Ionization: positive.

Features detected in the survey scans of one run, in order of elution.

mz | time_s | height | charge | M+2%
892.067 | 221 | 3.8e3 | - | -
884.882 | 221 | 2.0e4 | - | -
884.480 | 221 | 1.7e4 | 1 | -
885.083 | 221 | 1.3e4 | - | -
562.517 | 221 | 6.4e3 | - | -
749.351 | 221 | 5.4e3 | 3 | -
738.068 | 221 | 3.7e3 | - | -
272.933 | 221 | 8.2e3 | - | -
239.966 | 221 | 7.9e3 | - | -
736.703 | 221 | 7.8e3 | - | -
562.266 | 221 | 5.4e3 | - | -
821.928 | 222 | 4.5e3 | - | -
255.945 | 222 | 1.3e4 | - | -
726.645 | 222 | 5.3e3 | 2 | -
218.151 | 223 | 5.2e3 | - | -
821.229 | 223 | 4.2e3 | 2 | -
177.953 | 223 | 5.2e3 | - | -
815.041 | 224 | 5.2e3 | - | -
337.227 | 225 | 1.4e4 | 1 | -
273.951 | 225 | 4.1e3 | - | -
326.083 | 225 | 8.6e3 | - | -
837.661 | 225 | 5.6e3 | - | -
837.450 | 226 | 6.6e3 | - | -
837.250 | 226 | 5.5e3 | - | -
853.458 | 226 | 5.2e3 | - | -
747.406 | 226 | 5.1e3 | - | -
626.122 | 226 | 4.7e3 | - | -
774.400 | 226 | 4.5e3 | 3 | -
783.154 | 226 | 4.1e3 | - | -
782.397 | 226 | 4.0e3 | - | -
913.691 | 226 | 2.7e4 | - | -
768.240 | 226 | 2.1e4 | 3 | -
772.909 | 226 | 2.0e4 | 1 | 16
768.071 | 226 | 2.0e4 | 3 | -
921.686 | 226 | 1.9e4 | - | -
921.881 | 226 | 1.7e4 | - | -
921.480 | 226 | 1.3e4 | - | -
922.080 | 226 | 1.2e4 | - | -
658.631 | 226 | 9.9e3 | - | -
765.737 | 226 | 8.4e3 | - | -
658.778 | 226 | 8.0e3 | - | -
918.688 | 226 | 6.9e3 | - | -
765.412 | 226 | 6.8e3 | 2 | -
782.899 | 226 | 6.6e3 | - | -
653.213 | 226 | 6.6e3 | - | -
658.923 | 226 | 6.2e3 | - | -
658.492 | 226 | 6.1e3 | - | -
922.285 | 226 | 6.0e3 | - | -
626.326 | 226 | 5.8e3 | - | -
788.920 | 226 | 5.8e3 | - | -
653.357 | 226 | 5.6e3 | - | -
918.886 | 226 | 5.4e3 | - | -
918.283 | 226 | 5.2e3 | - | -
946.699 | 226 | 5.1e3 | - | -
934.006 | 226 | 5.1e3 | - | -
921.283 | 226 | 4.9e3 | - | -
946.500 | 226 | 4.8e3 | - | -
892.991 | 226 | 4.7e3 | 2 | -
626.723 | 226 | 4.7e3 | - | -
747.215 | 226 | 4.5e3 | - | -
774.559 | 226 | 4.4e3 | 3 | -
929.271 | 226 | 4.4e3 | - | -
653.072 | 226 | 4.1e3 | - | -
747.612 | 226 | 4.0e3 | - | -
925.879 | 226 | 3.9e3 | - | -
926.276 | 226 | 3.9e3 | - | -
218.974 | 226 | 3.8e3 | - | -
653.497 | 226 | 3.7e3 | - | -
767.901 | 227 | 6.9e3 | 1 | -
766.074 | 227 | 5.0e3 | - | -
926.073 | 227 | 4.1e3 | - | -
780.550 | 227 | 4.1e3 | - | -
853.660 | 227 | 3.9e3 | - | -
929.479 | 227 | 4.8e3 | - | -
385.147 | 228 | 1.8e4 | - | -
686.574 | 228 | 4.1e3 | - | -
686.780 | 228 | 3.8e3 | - | -
505.722 | 228 | 5.8e3 | 2 | -
835.443 | 228 | 4.0e3 | - | -
204.173 | 229 | 5.4e3 | - | -
844.653 | 229 | 9.3e3 | - | -
803.093 | 229 | 5.8e3 | - | -
851.839 | 229 | 4.9e3 | - | -
129.978 | 229 | 4.2e3 | - | -
844.249 | 230 | 1.6e4 | - | -
844.453 | 230 | 1.6e4 | - | -
844.051 | 230 | 1.4e4 | - | -
843.857 | 230 | 6.3e3 | 1 | -
398.762 | 230 | 4.5e3 | - | -
657.820 | 230 | 4.1e3 | - | -
710.035 | 230 | 4.0e3 | - | -
851.639 | 230 | 3.8e3 | - | -
676.798 | 230 | 6.4e3 | - | -
399.767 | 230 | 6.0e3 | - | -
315.180 | 230 | 3.8e3 | - | -
758.568 | 230 | 1.1e4 | - | -
273.955 | 230 | 3.8e3 | - | -
844.953 | 231 | 4.5e3 | - | -
997.720 | 231 | 3.8e3 | - | -
867.066 | 231 | 1.2e4 | - | -
844.707 | 231 | 5.3e3 | - | -
866.863 | 232 | 1.2e4 | - | -
866.665 | 232 | 1.0e4 | 1 | -
867.273 | 232 | 7.1e3 | - | -
867.467 | 232 | 4.7e3 | - | -
759.570 | 233 | 5.2e3 | - | -
257.975 | 233 | 3.8e3 | - | -
126.996 | 235 | 4.3e3 | - | -
699.131 | 235 | 4.1e3 | - | -
760.582 | 236 | 2.0e4 | - | -
782.564 | 236 | 7.3e3 | 1 | -
908.735 | 236 | 4.0e3 | - | -
810.592 | 236 | 3.8e3 | - | -
478.327 | 236 | 3.7e3 | - | -
237.002 | 236 | 4.7e3 | - | -
399.769 | 237 | 7.9e3 | - | -
784.582 | 237 | 6.2e3 | - | -
257.975 | 238 | 3.7e3 | - | -
712.360 | 239 | 4.1e3 | - | -
787.599 | 239 | 3.9e3 | - | -
714.371 | 240 | 9.1e3 | 3 | -
316.054 | 241 | 1.6e4 | - | -
188.918 | 241 | 1.2e4 | - | -
273.955 | 241 | 7.1e3 | - | -
280.096 | 241 | 6.4e3 | - | -
786.597 | 242 | 8.7e3 | - | -
785.412 | 242 | 4.8e3 | - | -
888.058 | 242 | 3.9e3 | - | -
738.052 | 242 | 4.8e3 | 3 | -
853.612 | 244 | 4.3e3 | - | -
846.946 | 245 | 1.5e4 | 3 | -
846.782 | 245 | 1.1e4 | 3 | -
846.618 | 245 | 4.7e3 | - | -
853.276 | 245 | 4.0e3 | - | -
810.596 | 246 | 4.9e3 | - | -
296.114 | 248 | 7.3e3 | - | -
299.109 | 248 | 7.9e3 | - | -
808.580 | 248 | 3.7e3 | - | -
375.234 | 250 | 5.9e3 | - | -
761.586 | 251 | 4.6e3 | - | -
213.146 | 252 | 5.0e3 | - | -
177.951 | 252 | 4.4e3 | - | -
471.183 | 253 | 2.1e4 | 1 | -
357.137 | 253 | 4.9e3 | - | -
261.110 | 254 | 6.4e3 | - | -
255.942 | 254 | 1.0e4 | - | -
226.178 | 254 | 4.2e3 | - | -
307.181 | 255 | 3.8e3 | - | -
247.244 | 256 | 1.8e4 | - | -
290.074 | 256 | 9.8e3 | 1 | 47
255.945 | 257 | 1.1e4 | - | -
836.465 | 257 | 4.2e3 | - | -
836.270 | 257 | 4.1e3 | - | -
202.215 | 258 | 1.3e4 | - | -
115.960 | 258 | 3.9e3 | - | -
353.227 | 259 | 7.6e3 | - | -
369.194 | 259 | 5.1e3 | - | -
987.994 | 259 | 9.5e3 | - | -
987.739 | 259 | 8.0e3 | 2 | -
262.110 | 259 | 6.7e3 | - | -
988.496 | 259 | 5.0e3 | - | -
798.184 | 259 | 4.2e3 | - | -
987.488 | 259 | 4.1e3 | - | -
255.942 | 259 | 1.1e4 | - | -
199.182 | 261 | 2.0e4 | - | -
262.236 | 261 | 1.3e4 | 1 | -
786.598 | 262 | 4.4e3 | - | -
273.955 | 262 | 3.8e3 | - | -
236.999 | 262 | 6.1e3 | - | -
627.538 | 263 | 4.7e3 | - | -
245.135 | 264 | 4.5e3 | - | -
126.990 | 264 | 5.0e3 | - | -
246.151 | 265 | 1.2e4 | - | -
177.951 | 265 | 5.0e3 | - | -
216.098 | 265 | 5.8e3 | - | -
115.961 | 265 | 3.9e3 | - | -
210.185 | 266 | 4.3e3 | - | -
218.151 | 269 | 5.7e3 | - | -
255.945 | 270 | 1.3e4 | - | -
198.941 | 271 | 1.7e4 | - | -
188.920 | 271 | 1.4e4 | - | -
318.879 | 271 | 1.3e4 | - | -
101.949 | 271 | 1.1e4 | - | -
280.099 | 271 | 1.0e4 | - | -
231.908 | 271 | 1.0e4 | - | -
90.526 | 271 | 4.4e3 | - | -
353.143 | 272 | 3.8e3 | - | -
229.140 | 272 | 3.8e3 | - | -
181.122 | 272 | 4.5e3 | - | -
557.220 | 274 | 8.2e3 | 1 | -
786.598 | 274 | 3.8e3 | - | -
219.896 | 274 | 3.7e3 | - | -
261.110 | 276 | 4.4e3 | - | -
287.173 | 276 | 7.7e3 | - | -
367.136 | 278 | 7.5e3 | - | -
250.177 | 279 | 9.3e3 | 1 | -
301.074 | 280 | 4.7e3 | - | -
90.526 | 280 | 4.3e3 | - | -
255.942 | 282 | 1.2e4 | - | -
271.188 | 282 | 1.2e4 | 1 | -
82.014 | 283 | 6.8e3 | - | -
247.176 | 283 | 4.1e3 | - | -
223.063 | 283 | 4.7e3 | - | -
292.149 | 284 | 2.2e4 | 1 | -
761.586 | 284 | 4.0e3 | - | -
583.252 | 284 | 7.8e3 | 1 | -
236.999 | 285 | 6.1e3 | - | -
418.262 | 285 | 4.5e3 | - | -
165.046 | 285 | 7.3e3 | - | -
147.035 | 285 | 5.3e3 | - | -
156.040 | 286 | 9.3e3 | - | -
272.933 | 286 | 8.9e3 | - | -
359.289 | 287 | 5.5e3 | - | -
206.189 | 287 | 4.0e3 | - | -
130.966 | 287 | 2.7e4 | - | -
399.769 | 289 | 3.8e3 | - | -
239.966 | 290 | 9.0e3 | 1 | -
255.942 | 290 | 1.2e4 | - | -
255.945 | 291 | 1.2e4 | - | -
282.903 | 291 | 3.9e3 | - | -
418.260 | 291 | 3.7e3 | - | -
309.129 | 292 | 8.1e3 | - | -
365.276 | 292 | 5.0e3 | - | -
475.238 | 292 | 4.8e3 | 1 | -
134.116 | 293 | 5.7e3 | - | -
583.254 | 294 | 6.0e3 | 1 | -
350.139 | 294 | 4.3e3 | - | -
255.942 | 295 | 1.2e4 | - | -
760.587 | 296 | 7.6e3 | - | -
288.291 | 296 | 4.8e3 | - | -
939.847 | 297 | 4.7e3 | 2 | -
761.585 | 298 | 3.8e3 | 1 | -
344.219 | 298 | 4.6e3 | - | -
583.253 | 298 | 8.5e3 | 1 | -
245.077 | 299 | 6.7e3 | - | -
385.305 | 299 | 6.1e3 | 1 | -
282.903 | 300 | 3.9e3 | - | -
229.139 | 300 | 3.9e3 | - | -
88.953 | 301 | 2.3e4 | - | -
188.918 | 301 | 1.3e4 | - | -
318.878 | 301 | 1.3e4 | - | -
231.907 | 301 | 7.8e3 | - | -
280.100 | 301 | 7.3e3 | - | -
212.070 | 301 | 6.3e3 | - | -
100.112 | 301 | 6.2e3 | - | -
77.038 | 301 | 5.3e3 | - | -
167.012 | 301 | 1.8e4 | - | -
184.002 | 301 | 1.4e4 | - | -
239.966 | 301 | 8.9e3 | - | -
126.989 | 301 | 5.1e3 | - | -
272.257 | 302 | 8.3e3 | - | -
254.246 | 302 | 5.9e3 | - | -
255.945 | 302 | 1.4e4 | - | -
158.960 | 303 | 1.1e4 | - | -
215.092 | 303 | 5.7e3 | - | -
231.907 | 305 | 7.1e3 | - | -
219.896 | 305 | 3.9e3 | - | -
288.287 | 305 | 2.6e4 | 1 | -
208.943 | 306 | 6.6e3 | - | -
218.151 | 306 | 6.0e3 | - | -
244.261 | 306 | 4.0e3 | - | -
537.205 | 306 | 1.6e4 | 1 | -
535.204 | 306 | 1.4e4 | - | -
318.104 | 307 | 1.0e4 | 1 | 49
272.936 | 308 | 8.0e3 | - | -
254.246 | 308 | 1.9e4 | - | -
239.966 | 309 | 8.5e3 | - | -
214.251 | 309 | 2.3e4 | - | -
348.988 | 310 | 6.9e3 | - | -
329.004 | 310 | 3.8e3 | - | -
350.986 | 310 | 6.8e3 | - | -
239.962 | 311 | 8.0e3 | - | -
419.242 | 311 | 4.2e3 | - | -
256.299 | 312 | 7.1e3 | - | -
219.896 | 312 | 3.7e3 | - | -
228.267 | 313 | 6.2e3 | - | -
230.246 | 313 | 2.6e4 | 1 | -
218.151 | 313 | 5.7e3 | - | -
344.276 | 313 | 9.3e3 | 1 | -
714.982 | 313 | 4.4e3 | 3 | -
126.993 | 314 | 5.0e3 | - | -
185.113 | 315 | 7.6e3 | - | -
239.966 | 315 | 9.0e3 | - | -
282.903 | 315 | 3.9e3 | - | -
123.040 | 316 | 1.4e4 | - | -
399.768 | 316 | 4.2e3 | 2 | -
238.216 | 316 | 6.1e3 | - | -
846.848 | 316 | 4.8e3 | 1 | -
839.663 | 317 | 8.5e3 | - | -
839.261 | 317 | 6.9e3 | 1 | -
462.339 | 317 | 5.8e3 | - | -
840.064 | 317 | 3.8e3 | - | -
839.460 | 317 | 9.8e3 | - | -
847.050 | 317 | 6.1e3 | - | -
847.250 | 317 | 5.5e3 | - | -
839.864 | 317 | 4.8e3 | - | -
126.994 | 317 | 5.2e3 | - | -
147.034 | 317 | 4.5e3 | - | -
231.904 | 319 | 5.9e3 | - | -
174.126 | 319 | 1.5e4 | 1 | -
320.253 | 319 | 1.0e4 | - | -
298.274 | 320 | 1.8e4 | 1 | -
324.234 | 320 | 1.2e4 | 1 | -
147.037 | 321 | 4.5e3 | - | -
168.028 | 321 | 4.3e3 | - | -
272.933 | 321 | 9.4e3 | - | -
218.151 | 323 | 5.5e3 | - | -
282.903 | 324 | 3.9e3 | - | -
437.191 | 325 | 2.5e4 | 1 | 4
415.210 | 325 | 8.5e3 | 1 | -
453.168 | 325 | 7.6e3 | - | -
268.261 | 326 | 1.0e4 | - | -
429.368 | 326 | 2.4e4 | 1 | 5
346.197 | 326 | 2.0e4 | 1 | -
325.137 | 327 | 1.0e4 | 1 | -
307.127 | 327 | 8.4e3 | - | -
482.320 | 327 | 7.5e3 | 1 | -
230.119 | 327 | 5.9e3 | - | -
459.632 | 327 | 5.0e3 | - | -
159.075 | 327 | 9.8e3 | - | -
238.611 | 327 | 8.5e3 | 2 | -
521.215 | 327 | 5.5e3 | - | -
147.035 | 328 | 4.4e3 | - | -
288.197 | 328 | 8.0e3 | 1 | -
168.024 | 329 | 4.0e3 | - | -
370.294 | 329 | 1.6e4 | - | -
395.324 | 329 | 3.8e3 | - | -
337.233 | 329 | 5.5e3 | - | -
603.533 | 329 | 4.4e3 | - | -
293.210 | 330 | 6.8e3 | - | -
468.306 | 330 | 8.7e3 | 1 | -
457.230 | 330 | 6.2e3 | 1 | -
241.981 | 331 | 1.8e4 | - | -
88.951 | 331 | 1.8e4 | - | -
188.919 | 331 | 1.2e4 | - | -
192.940 | 331 | 5.0e3 | - | -
100.112 | 331 | 5.0e3 | - | -
539.208 | 331 | 1.3e4 | 1 | -
255.942 | 331 | 1.3e4 | - | -
239.966 | 331 | 9.3e3 | 1 | -
272.933 | 331 | 8.3e3 | - | -
531.266 | 332 | 6.8e3 | 1 | -
218.151 | 332 | 5.0e3 | - | -
318.299 | 332 | 1.5e4 | 1 | -
282.907 | 332 | 4.1e3 | - | -
126.990 | 333 | 5.3e3 | - | -
255.945 | 333 | 1.2e4 | - | -
272.200 | 333 | 1.2e4 | 1 | -
256.168 | 333 | 4.0e3 | - | -
369.350 | 333 | 7.8e3 | - | -
459.378 | 333 | 7.3e3 | 1 | -
256.954 | 334 | 3.8e3 | - | -
288.197 | 334 | 1.1e4 | 1 | -
455.383 | 335 | 9.3e3 | 1 | -
282.903 | 336 | 4.1e3 | - | -
426.262 | 336 | 8.2e3 | 1 | -
382.317 | 337 | 1.5e4 | 1 | -
175.131 | 337 | 7.7e3 | - | -
253.633 | 337 | 2.2e4 | 2 | -
490.290 | 337 | 8.6e3 | 1 | -
552.260 | 337 | 6.2e3 | 1 | -
104.106 | 338 | 2.7e4 | 1 | -
262.637 | 338 | 4.7e3 | - | -
295.609 | 338 | 4.3e3 | 2 | -
396.310 | 338 | 4.4e3 | - | -
263.201 | 339 | 2.2e4 | - | -
399.769 | 339 | 4.2e3 | 2 | -
112.977 | 339 | 1.5e4 | - | -
255.942 | 339 | 1.2e4 | - | -
452.276 | 340 | 7.5e3 | 1 | -
311.257 | 340 | 5.0e3 | 1 | -
350.254 | 340 | 5.0e3 | - | -
518.322 | 340 | 1.1e4 | 1 | 8
494.322 | 341 | 2.3e4 | 1 | -
255.945 | 341 | 1.2e4 | - | -
272.936 | 341 | 7.9e3 | - | -
542.324 | 341 | 5.5e3 | - | -
228.267 | 341 | 2.4e4 | 1 | -
73.532 | 341 | 4.6e3 | - | -
61.008 | 342 | 7.5e3 | - | -
272.933 | 343 | 7.9e3 | - | -
231.907 | 343 | 6.2e3 | - | -
284.292 | 343 | 1.9e4 | - | -
264.268 | 343 | 1.3e4 | - | -
384.242 | 343 | 5.2e3 | 1 | -
252.269 | 343 | 1.3e4 | 1 | -
282.583 | 343 | 6.3e3 | - | -
266.280 | 343 | 4.9e3 | - | -
149.058 | 345 | 6.7e3 | - | -
416.336 | 346 | 2.1e4 | 1 | -
245.615 | 346 | 1.2e4 | 2 | -
447.180 | 346 | 1.2e4 | 1 | -
434.267 | 346 | 8.0e3 | 1 | -
311.257 | 346 | 7.4e3 | 1 | -
410.266 | 346 | 4.9e3 | - | -
242.282 | 347 | 1.4e4 | 1 | -
490.224 | 347 | 9.4e3 | 1 | -
474.253 | 347 | 9.3e3 | 1 | -
242.285 | 347 | 1.4e4 | 1 | -
337.103 | 347 | 6.9e3 | - | -
